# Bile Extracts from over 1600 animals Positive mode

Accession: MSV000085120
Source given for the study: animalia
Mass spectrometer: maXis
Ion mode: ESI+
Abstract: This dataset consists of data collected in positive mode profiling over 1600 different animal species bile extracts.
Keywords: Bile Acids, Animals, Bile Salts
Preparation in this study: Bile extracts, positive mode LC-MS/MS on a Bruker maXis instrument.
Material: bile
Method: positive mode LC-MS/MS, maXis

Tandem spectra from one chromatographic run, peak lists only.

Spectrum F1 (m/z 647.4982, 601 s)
mass/charge  abundance
264.266  100
265.262  15
278.135  6
282.268  8
327.230  22
343.265  52
344.274  14
363.224  6
363.267  9
364.285  6
367.253  13
588.469  7
588.523  10
604.455  10
644.562  11
644.681  11
645.548  27
645.672  5

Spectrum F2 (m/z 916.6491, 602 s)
mass/charge  abundance
158.963  3
216.926  6
218.922  5
226.954  14
542.496  3
588.480  3
666.481  3
725.524  3
725.582  5
848.441  4
848.514  6
848.658  100
849.392  4
849.656  44
850.564  4
850.666  22
851.668  10
913.738  4

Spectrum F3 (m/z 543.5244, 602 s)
mass/charge  abundance
133.973  4
135.001  15
200.953  16
208.896  4
226.959  7
256.248  6
256.269  7
257.264  7
270.969  5
284.258  5
284.296  6
304.320  4
311.294  4
312.266  5
540.547  62
541.450  7
541.549  49
543.525  100

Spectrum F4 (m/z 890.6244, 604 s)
mass/charge  abundance
158.969  7
160.973  3
164.923  7
216.924  3
226.945  7
352.903  3
552.430  3
822.450  6
822.637  100
823.490  6
823.538  7
823.642  64
824.479  13
824.653  17
825.542  4
825.659  7
826.474  3
844.624  5

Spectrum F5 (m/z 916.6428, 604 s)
mass/charge  abundance
158.967  9
200.951  10
216.928  21
226.952  36
264.267  6
357.145  4
437.871  6
631.503  5
666.490  6
725.548  11
848.652  100
849.665  80
850.518  5
850.659  33
851.652  12
871.643  6
913.733  4
914.675  6

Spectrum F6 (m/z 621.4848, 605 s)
mass/charge  abundance
117.077  4
216.925  9
226.954  4
252.120  4
264.265  8
327.218  4
339.228  100
340.228  22
340.340  4
367.260  5
393.967  6
415.983  4
476.003  5
477.976  6
540.005  22
558.003  7
619.496  5
619.539  6

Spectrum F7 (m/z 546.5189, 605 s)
mass/charge  abundance
215.063  6
252.271  9
264.266  32
282.275  10
437.198  5
543.468  8
543.523  53
544.429  5
544.527  31
546.517  100

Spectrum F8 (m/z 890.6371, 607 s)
mass/charge  abundance
158.968  3
164.920  10
216.925  6
226.952  9
666.493  4
725.541  3
822.507  9
822.639  100
823.330  3
823.517  7
823.648  61
824.392  3
824.496  15
824.645  17
825.505  4
825.639  6
844.624  4
888.845  4

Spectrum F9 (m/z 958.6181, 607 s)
mass/charge  abundance
216.922  7
226.951  14
264.279  6
388.258  4
437.156  6
437.189  8
636.524  5
725.485  6
726.551  5
822.386  5
822.501  18
822.591  50
822.651  100
823.416  5
823.649  56
824.425  9
824.506  13
824.648  21

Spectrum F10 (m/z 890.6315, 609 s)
mass/charge  abundance
164.925  15
198.976  3
216.916  3
226.935  7
226.955  12
268.948  3
666.482  3
822.356  3
822.461  6
822.510  15
822.645  100
823.648  55
824.485  18
824.643  17
825.510  9
825.664  4
826.453  3
832.685  3

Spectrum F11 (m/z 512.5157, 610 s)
mass/charge  abundance
107.968  4
159.113  4
172.036  3
176.072  3
226.956  4
228.234  4
256.264  10
257.281  6
283.269  16
284.272  3
374.201  3
512.520  100

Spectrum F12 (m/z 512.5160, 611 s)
mass/charge  abundance
161.130  2
175.033  3
176.064  3
256.260  8
274.279  2
283.254  7
512.520  100

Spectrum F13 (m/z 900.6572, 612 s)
mass/charge  abundance
158.968  5
226.953  11
362.933  4
411.221  3
420.897  3
462.861  4
666.455  3
830.424  4
830.527  5
831.486  3
832.676  100
833.438  3
833.542  4
833.676  74
834.683  15
835.640  4
835.680  4
897.569  3

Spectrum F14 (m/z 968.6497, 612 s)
mass/charge  abundance
158.964  7
163.151  6
216.919  6
226.907  6
226.958  37
264.261  12
282.290  9
311.911  7
336.928  10
349.340  6
830.479  11
832.449  11
832.514  11
832.656  100
833.676  79
834.656  18
903.737  7
966.732  6

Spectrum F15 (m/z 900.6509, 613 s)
mass/charge  abundance
134.018  5
158.971  7
200.952  8
218.927  5
226.954  15
354.900  5
765.503  4
830.487  8
831.501  5
832.499  6
832.667  100
833.550  11
833.663  58
834.544  5
834.600  9
834.667  14
897.709  5
900.643  4

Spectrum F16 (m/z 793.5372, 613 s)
mass/charge  abundance
146.985  29
158.966  11
184.077  11
216.924  13
226.945  11
226.961  13
542.492  87
543.395  7
543.497  44
544.502  11
666.474  100
667.415  12
667.471  43
668.493  10
725.553  48
726.477  11
726.564  26
727.570  9

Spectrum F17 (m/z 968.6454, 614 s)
mass/charge  abundance
200.945  8
226.952  37
264.277  7
265.276  17
270.983  11
355.248  7
542.500  7
558.939  6
763.576  8
830.492  10
831.482  6
832.425  9
832.494  17
832.552  10
832.663  100
833.661  43
834.647  14
966.690  8

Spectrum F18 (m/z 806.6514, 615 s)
mass/charge  abundance
149.027  3
158.966  10
174.956  4
200.955  9
226.954  17
252.266  4
264.270  25
265.266  5
282.285  5
411.295  5
491.143  3
504.511  3
667.533  10
668.523  7
669.534  3
723.562  5
792.661  3
806.644  100

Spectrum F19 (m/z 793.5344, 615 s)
mass/charge  abundance
146.983  20
158.967  12
184.071  13
200.948  7
216.908  8
226.950  23
264.268  8
542.491  100
543.496  50
544.494  9
666.487  79
667.347  8
667.482  47
668.503  10
725.561  67
726.559  39
727.562  18
793.534  8

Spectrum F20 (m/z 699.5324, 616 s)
mass/charge  abundance
125.009  5
158.968  17
175.039  2
184.075  100
226.954  26
327.215  3
355.238  4
355.269  3
367.201  2
367.258  17
368.251  4
395.294  11
396.293  5
565.480  3
696.561  3
697.474  2
697.648  3
699.532  2

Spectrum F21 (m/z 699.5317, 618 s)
mass/charge  abundance
124.999  3
158.968  8
184.076  100
200.956  5
226.948  35
227.951  2
284.992  2
294.938  2
327.231  4
329.227  2
355.249  3
367.252  11
368.224  2
368.259  3
373.240  2
395.291  11
396.305  4
695.725  2

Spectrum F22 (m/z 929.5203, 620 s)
mass/charge  abundance
158.970  10
176.071  7
200.959  7
216.931  12
226.953  65
264.270  7
270.996  7
455.191  7
542.497  8
666.360  8
666.433  18
666.485  54
667.483  30
668.457  7
725.558  100
726.562  25
727.573  13
862.705  8

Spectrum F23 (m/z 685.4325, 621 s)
mass/charge  abundance
135.008  7
139.098  5
149.114  5
158.968  10
216.927  10
218.926  6
225.046  5
226.953  5
343.022  6
355.079  5
359.010  5
361.026  5
617.492  11
667.528  6
682.718  5
683.609  7
683.729  8
685.437  100

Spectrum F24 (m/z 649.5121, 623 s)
mass/charge  abundance
158.969  16
176.061  14
200.958  10
226.954  28
264.188  9
264.227  19
264.272  57
265.269  12
282.283  23
327.229  61
328.230  14
345.275  100
346.276  14
347.295  6
355.245  6
647.591  8
647.620  9
649.519  8

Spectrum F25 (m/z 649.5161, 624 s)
mass/charge  abundance
135.008  9
158.959  11
226.955  21
264.268  52
265.264  13
279.124  10
282.283  22
283.289  7
327.228  67
328.234  10
345.231  23
345.273  100
346.278  20
347.285  9
363.221  7
646.494  7
646.530  8
649.520  9

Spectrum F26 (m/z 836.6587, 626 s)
mass/charge  abundance
146.983  2
158.960  5
200.946  2
226.952  48
294.935  4
362.905  8
362.928  8
430.869  3
430.913  13
498.901  4
565.459  3
832.664  7
833.533  2
833.617  4
833.666  6
834.620  3
834.710  4
836.657  100

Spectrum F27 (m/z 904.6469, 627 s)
mass/charge  abundance
158.966  6
216.921  6
226.952  53
294.938  14
362.863  5
362.924  20
430.910  20
494.264  5
498.896  5
623.483  8
725.523  5
833.651  6
834.654  5
835.665  5
836.423  5
836.664  100
837.666  49
838.664  21

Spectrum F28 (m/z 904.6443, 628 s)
mass/charge  abundance
158.968  12
226.954  53
294.936  12
362.928  10
430.910  12
498.882  6
770.594  4
832.652  5
833.692  8
835.694  4
836.493  6
836.659  100
837.440  4
837.511  7
837.662  53
838.667  25
839.660  5
858.602  4

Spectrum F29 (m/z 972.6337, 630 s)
mass/charge  abundance
158.967  14
226.952  90
294.931  14
362.869  10
362.925  48
430.911  61
498.900  9
566.891  11
635.809  11
702.873  9
836.528  12
836.660  100
837.523  11
837.664  63
838.670  16
903.704  9
968.677  10
969.652  10

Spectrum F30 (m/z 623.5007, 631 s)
mass/charge  abundance
158.967  39
200.957  15
216.915  43
226.952  97
264.269  17
367.260  96
368.258  30
393.976  21
413.969  16
455.984  17
475.987  28
477.988  17
539.932  18
540.006  100
540.990  16
558.028  28
621.344  17
621.807  15

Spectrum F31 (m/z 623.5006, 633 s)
mass/charge  abundance
216.920  20
226.950  75
264.231  26
264.272  100
265.269  54
282.271  27
331.946  29
367.255  73
368.236  23
368.265  18
393.962  33
413.981  22
475.990  23
477.991  55
540.001  50
541.017  20
558.013  20
621.924  28

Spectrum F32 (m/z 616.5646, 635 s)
mass/charge  abundance
109.110  3
123.126  3
129.081  4
162.056  7
200.962  4
216.927  3
226.952  4
255.167  3
264.269  26
268.286  3
282.230  3
282.279  5
344.214  3
531.529  8
614.580  3
616.556  100

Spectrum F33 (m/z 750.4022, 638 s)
mass/charge  abundance
135.008  6
158.974  5
177.072  5
216.926  9
226.948  10
272.012  5
616.487  10
616.565  58
617.546  17
693.328  5
709.240  8
709.382  100
710.383  67
711.186  5
711.385  54
712.307  5
712.381  20
713.400  7

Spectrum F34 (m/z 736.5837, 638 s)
mass/charge  abundance
158.967  9
200.948  3
226.951  13
270.979  3
294.935  4
367.191  2
668.466  7
668.595  100
669.440  3
669.598  43
670.517  3
670.606  12
671.600  2
691.529  2

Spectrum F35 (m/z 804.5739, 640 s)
mass/charge  abundance
158.973  4
184.078  2
200.947  3
226.907  2
226.953  8
362.936  4
668.417  4
668.593  100
669.319  4
669.598  50
670.508  3
670.607  12
671.521  2
801.692  3

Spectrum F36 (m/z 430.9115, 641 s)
mass/charge  abundance
158.969  100
162.054  16
216.126  4
226.952  50
230.045  4
361.221  4

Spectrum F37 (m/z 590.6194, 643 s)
mass/charge  abundance
165.016  2
238.252  2
240.272  6
264.267  9
268.303  8
269.303  4
322.349  10
323.351  5
350.377  6
351.362  3
475.473  2
572.603  4
587.482  4
587.538  11
587.616  3
588.545  13
588.610  6
590.621  100

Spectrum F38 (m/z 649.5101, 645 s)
mass/charge  abundance
97.113  4
158.969  4
176.059  3
176.070  4
211.205  4
226.949  6
243.943  5
244.982  6
252.270  13
264.267  100
265.268  26
266.277  4
282.277  25
283.291  5
367.256  24
368.265  4
647.558  5
647.621  4

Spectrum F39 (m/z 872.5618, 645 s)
mass/charge  abundance
158.968  62
200.943  7
216.930  7
226.953  100
227.954  8
229.116  5
270.982  11
362.895  7
362.929  5
430.892  4
463.212  4
668.582  10
669.615  7
868.621  5
868.688  5
869.697  6
869.754  4
870.671  8

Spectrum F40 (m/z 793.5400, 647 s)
mass/charge  abundance
146.987  22
216.922  10
218.923  9
226.918  8
226.954  22
280.278  8
542.360  8
542.421  20
542.482  57
543.497  38
666.483  100
667.494  38
668.487  13
668.587  13
725.567  83
726.563  25
727.570  20
789.605  8

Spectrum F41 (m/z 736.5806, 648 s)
mass/charge  abundance
135.007  12
158.967  22
200.952  10
226.953  68
256.965  8
270.979  7
294.946  10
322.325  5
323.345  13
362.944  6
498.901  6
668.387  8
668.462  6
668.587  100
669.595  34
670.577  9
670.610  8
712.583  6

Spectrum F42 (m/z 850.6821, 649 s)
mass/charge  abundance
158.969  5
162.048  4
200.944  4
218.917  4
226.940  12
226.956  15
336.934  6
362.921  7
442.980  4
446.920  4
522.363  4
544.497  4
559.407  4
597.485  4
666.387  4
725.563  4
848.656  4
850.674  100

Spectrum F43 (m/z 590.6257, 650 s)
mass/charge  abundance
240.271  9
252.886  2
264.266  3
268.301  10
269.269  3
322.312  3
322.349  9
323.355  2
350.371  4
351.307  2
562.623  4
572.616  5
573.628  3
587.540  6
587.599  2
588.552  8
588.616  5
590.624  100

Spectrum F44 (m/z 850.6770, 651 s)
mass/charge  abundance
158.955  3
200.963  4
205.151  3
216.929  2
226.935  6
226.960  12
270.976  6
312.042  3
370.943  2
430.913  5
498.876  3
542.482  4
570.489  3
715.570  3
725.554  4
848.409  3
848.615  3
850.676  100

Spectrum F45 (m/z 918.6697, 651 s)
mass/charge  abundance
146.994  7
158.965  7
200.959  9
226.956  17
242.927  7
270.983  9
294.938  7
336.932  7
337.296  7
666.482  9
850.511  10
850.680  100
851.671  45
852.636  14
852.735  7
915.664  7
916.639  8
918.659  8

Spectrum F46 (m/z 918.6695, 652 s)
mass/charge  abundance
135.006  6
158.964  9
165.015  5
226.955  27
430.914  7
542.492  8
666.471  8
850.569  15
850.682  100
851.630  23
851.683  55
852.684  23
853.661  8
872.573  6
872.669  7
915.665  10
916.611  6
918.663  7

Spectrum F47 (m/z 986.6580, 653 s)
mass/charge  abundance
111.123  6
158.962  9
216.912  10
226.953  20
270.974  7
362.908  6
362.931  7
430.882  8
725.556  7
850.549  15
850.681  100
851.371  6
851.585  17
851.696  57
852.627  14
852.695  17
983.711  7
984.706  7

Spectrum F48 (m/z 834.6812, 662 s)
mass/charge  abundance
158.966  10
200.957  4
216.927  4
218.866  3
226.954  62
227.941  3
270.984  4
283.276  3
294.946  5
328.095  3
362.865  3
362.929  23
430.899  6
498.898  4
652.612  3
764.592  3
832.802  3
834.676  100

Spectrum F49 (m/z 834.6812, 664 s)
mass/charge  abundance
120.976  3
158.967  9
226.903  3
226.954  25
284.287  2
290.187  2
294.934  4
311.012  2
336.920  2
347.155  2
352.895  2
362.921  13
384.927  2
430.911  7
630.562  2
725.516  3
832.834  5
834.683  100

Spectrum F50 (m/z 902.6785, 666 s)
mass/charge  abundance
158.964  16
200.957  8
216.006  5
226.902  6
226.955  91
294.935  14
298.020  6
362.925  31
430.912  15
472.890  5
498.900  6
543.475  5
834.435  5
834.680  100
835.469  5
835.692  46
836.674  15
837.667  7

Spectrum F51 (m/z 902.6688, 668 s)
mass/charge  abundance
133.990  5
158.966  16
200.951  12
226.899  7
226.951  100
270.980  9
294.919  9
294.942  7
362.923  34
430.919  21
498.907  5
834.545  12
834.689  81
835.533  6
835.682  45
836.570  8
836.684  22
837.650  6

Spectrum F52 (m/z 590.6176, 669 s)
mass/charge  abundance
109.107  1
123.117  2
216.930  2
240.268  8
268.301  5
322.333  5
323.344  2
350.378  10
351.358  3
351.389  2
572.571  3
572.616  8
587.425  2
587.539  4
588.519  3
588.578  3
588.631  1
590.620  100

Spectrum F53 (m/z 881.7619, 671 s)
mass/charge  abundance
135.000  7
200.956  22
226.931  9
226.959  13
270.977  27
303.220  7
336.926  12
404.905  8
430.924  7
498.894  6
585.490  34
586.500  11
587.484  7
601.508  16
602.513  20
716.478  7
879.715  9
881.755  100

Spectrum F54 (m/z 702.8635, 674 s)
mass/charge  abundance
125.000  2
158.925  2
158.944  2
158.967  24
184.076  100
185.084  6
226.954  65
294.933  6
335.186  6
362.927  5
430.915  3

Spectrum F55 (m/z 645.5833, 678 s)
mass/charge  abundance
134.974  26
226.957  32
264.269  100
265.255  22
268.294  21
282.282  37
372.900  23
443.019  22
559.441  28
559.507  33
559.558  86
560.556  55
584.928  21
642.565  29
643.507  25
643.557  25
643.682  31

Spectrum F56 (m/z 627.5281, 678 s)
mass/charge  abundance
135.006  12
158.966  20
176.071  5
200.953  5
216.925  9
218.919  7
221.103  5
226.949  22
288.160  5
305.230  6
339.330  4
340.354  7
345.273  100
346.267  17
347.272  6
624.647  7
625.629  8
627.530  13

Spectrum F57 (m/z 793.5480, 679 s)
mass/charge  abundance
135.007  7
200.951  10
226.952  18
455.050  7
542.368  7
542.490  100
543.495  30
656.528  7
666.338  8
666.408  21
666.477  58
667.409  9
667.485  31
725.555  54
726.475  8
726.545  25
727.571  11
790.619  7

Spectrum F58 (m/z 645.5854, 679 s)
mass/charge  abundance
109.102  5
176.075  4
264.263  15
282.282  5
310.054  5
408.281  4
559.558  31
560.559  8
643.594  6
643.659  7
643.688  7
645.590  100

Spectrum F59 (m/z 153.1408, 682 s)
mass/charge  abundance
116.068  5
125.087  5
125.109  10
153.139  100

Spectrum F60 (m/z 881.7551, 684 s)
mass/charge  abundance
200.955  9
226.951  8
270.981  10
303.236  4
305.248  5
336.919  3
362.908  4
430.929  5
474.939  5
585.482  29
586.497  12
587.492  4
601.515  24
602.473  5
602.521  5
603.529  4
879.741  6
881.752  100

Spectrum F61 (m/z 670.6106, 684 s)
mass/charge  abundance
158.972  3
179.130  1
200.958  1
226.937  2
226.956  3
243.950  1
362.924  1
399.001  1
403.941  1
667.569  2
668.582  3
668.695  3
670.606  100

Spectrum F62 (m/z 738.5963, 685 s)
mass/charge  abundance
226.955  2
670.415  2
670.608  100
671.613  42
672.616  13

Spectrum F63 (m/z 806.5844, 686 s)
mass/charge  abundance
670.610  100
671.615  48
672.614  10
673.627  3

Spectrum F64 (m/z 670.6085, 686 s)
mass/charge  abundance
670.357  1
670.606  100

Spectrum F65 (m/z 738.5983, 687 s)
mass/charge  abundance
670.606  100
671.610  48
672.615  11

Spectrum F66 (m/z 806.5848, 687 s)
mass/charge  abundance
670.607  100
671.505  5
671.612  45
672.613  12

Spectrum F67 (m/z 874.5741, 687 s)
mass/charge  abundance
158.968  83
159.970  3
226.811  2
226.953  100
227.959  4
670.468  3
670.603  27
671.544  3
671.602  11
672.602  4

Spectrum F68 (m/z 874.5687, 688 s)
mass/charge  abundance
158.968  100
159.971  3
226.885  4
226.952  91
227.957  3
670.606  26
671.530  2
671.617  11
672.625  2

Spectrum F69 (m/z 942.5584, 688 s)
mass/charge  abundance
158.967  28
226.951  100
227.957  4
228.956  2
294.936  8
670.611  20
671.607  7

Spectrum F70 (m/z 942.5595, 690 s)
mass/charge  abundance
158.967  32
226.952  100
294.933  13
670.612  14
671.608  9

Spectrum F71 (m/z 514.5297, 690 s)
mass/charge  abundance
176.065  3
226.954  2
228.230  3
256.262  15
257.256  3
274.248  4
283.237  2
283.266  5
284.269  6
512.517  3
514.532  100

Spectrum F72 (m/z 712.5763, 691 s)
mass/charge  abundance
158.026  2
264.278  4
417.190  3
437.186  2
644.595  100
645.498  8
645.593  61
646.566  7
646.608  20
709.692  2
710.744  4

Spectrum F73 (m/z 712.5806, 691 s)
mass/charge  abundance
240.272  3
264.289  3
644.494  11
644.594  100
645.597  55
646.582  9
647.581  2
710.736  3

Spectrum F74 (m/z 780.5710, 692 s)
mass/charge  abundance
132.999  2
160.036  2
644.371  2
644.595  100
645.451  7
645.504  9
645.599  39
646.612  13
647.597  3
